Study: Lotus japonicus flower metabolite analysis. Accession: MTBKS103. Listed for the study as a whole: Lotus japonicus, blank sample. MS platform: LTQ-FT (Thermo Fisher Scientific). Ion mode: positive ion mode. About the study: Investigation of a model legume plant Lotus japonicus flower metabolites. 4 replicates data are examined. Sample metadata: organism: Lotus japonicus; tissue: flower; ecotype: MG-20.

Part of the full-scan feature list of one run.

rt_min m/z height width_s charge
5.27 252.217 1.1e4 15 -
5.33 324.208 2.6e3 3 -
5.35 267.236 7.2e3 12 -
5.36 391.285 8.2e3 12 -
5.36 360.075 8.1e3 5 -
5.37 207.159 1.0e4 12 -
5.37 461.123 7.8e3 4 -
5.39 322.296 3.1e3 6 -
5.40 201.112 2.3e3 3 -
5.42 294.259 3.4e3 10 -
5.44 271.188 4.9e3 5 -
5.46 310.810 7.5e3 4 -
5.47 348.766 7.4e3 3 -
5.49 296.804 1.1e4 6 -
5.49 212.842 6.7e3 3 -
5.51 380.766 1.5e4 6 -
5.52 464.729 1.8e4 3 -
5.53 548.689 9.2e3 5 -
5.60 544.731 1.7e4 9 -
5.62 794.620 1.8e4 9 -
5.62 628.694 1.4e4 9 -
5.62 878.582 1.3e4 8 -
5.63 880.580 1.3e4 8 -
5.63 796.619 1.2e4 8 -
5.63 304.151 1.0e4 6 -
5.64 460.769 1.7e4 9 -
5.68 202.030 1.3e4 4 -
5.69 258.858 1.7e4 5 -
5.69 510.742 1.0e4 3 -
5.71 594.705 1.6e4 6 -
5.71 464.737 1.4e4 5 -
5.71 716.623 9.0e3 3 -
5.71 886.547 8.6e3 3 -
5.73 710.659 1.2e4 3 -
5.73 794.620 8.9e3 4 -
5.73 712.656 8.3e3 3 -
5.74 429.242 1.1e4 5 -
5.74 628.695 9.0e3 3 -
5.76 280.819 1.7e4 3 -
5.76 448.743 1.5e4 3 -
5.83 289.162 8.1e3 2 -
5.89 379.112 1.2e4 5 -
5.90 277.140 9.1e3 4 -
5.91 489.157 1.2e4 5 -
6.03 368.265 1.3e4 6 -
6.03 367.140 1.1e4 5 -
6.06 279.048 6.3e3 4 -
6.07 295.267 4.3e3 2 -
6.09 314.145 7.9e3 3 -
6.10 394.111 6.8e3 5 -
6.10 395.059 3.2e3 4 -
6.12 504.157 1.0e4 5 -
6.13 287.162 8.9e3 8 -
6.13 652.231 9.3e3 9 -
6.13 354.213 6.0e3 6 -
6.13 714.118 4.1e3 4 -
6.15 543.133 7.0e3 3 -
6.15 352.270 6.1e3 6 -
6.16 343.124 7.7e3 11 -
6.16 267.236 4.6e3 3 -
6.20 212.113 1.2e4 16 -
6.21 207.159 6.2e3 4 -
6.24 357.140 1.1e4 15 -
6.24 389.166 1.1e4 10 -
6.24 395.096 8.4e3 12 -
6.25 361.134 9.9e3 5 -
6.25 226.128 9.6e3 4 -
6.27 649.221 1.0e4 5 -
6.28 487.166 9.6e3 8 -
6.29 378.161 1.1e4 12 -
6.29 236.113 9.4e3 8 -
6.30 360.143 1.3e4 10 -
6.30 684.258 1.1e4 5 -
6.30 864.322 9.5e3 5 -
6.30 203.053 9.4e3 5 -
6.30 376.145 5.5e3 5 -
6.31 383.117 1.1e4 9 -
6.32 226.129 7.6e3 12 -
6.33 543.133 7.3e3 5 -
6.33 267.236 5.2e3 5 -
6.34 685.243 1.0e4 5 -
6.34 505.178 1.0e4 5 -
6.37 250.208 1.5e4 2 -
6.39 380.108 5.6e3 4 -
6.42 391.285 8.2e3 34 -
6.44 388.182 9.0e3 2 -
6.44 629.134 7.9e3 4 -
6.44 353.117 7.9e3 3 -
6.45 374.166 1.6e4 8 -
6.46 395.094 5.1e3 3 -
6.47 284.134 4.9e3 3 -
6.49 252.218 1.3e4 11 -
6.51 1189.433 9.5e3 2 -
6.53 286.114 1.6e4 6 -
6.53 293.064 8.5e3 4 -
6.54 614.252 6.5e3 3 -
6.54 224.186 6.4e3 14 -
6.56 267.236 5.7e3 12 -
6.57 287.162 6.8e3 7 -
6.57 476.199 6.6e3 5 -
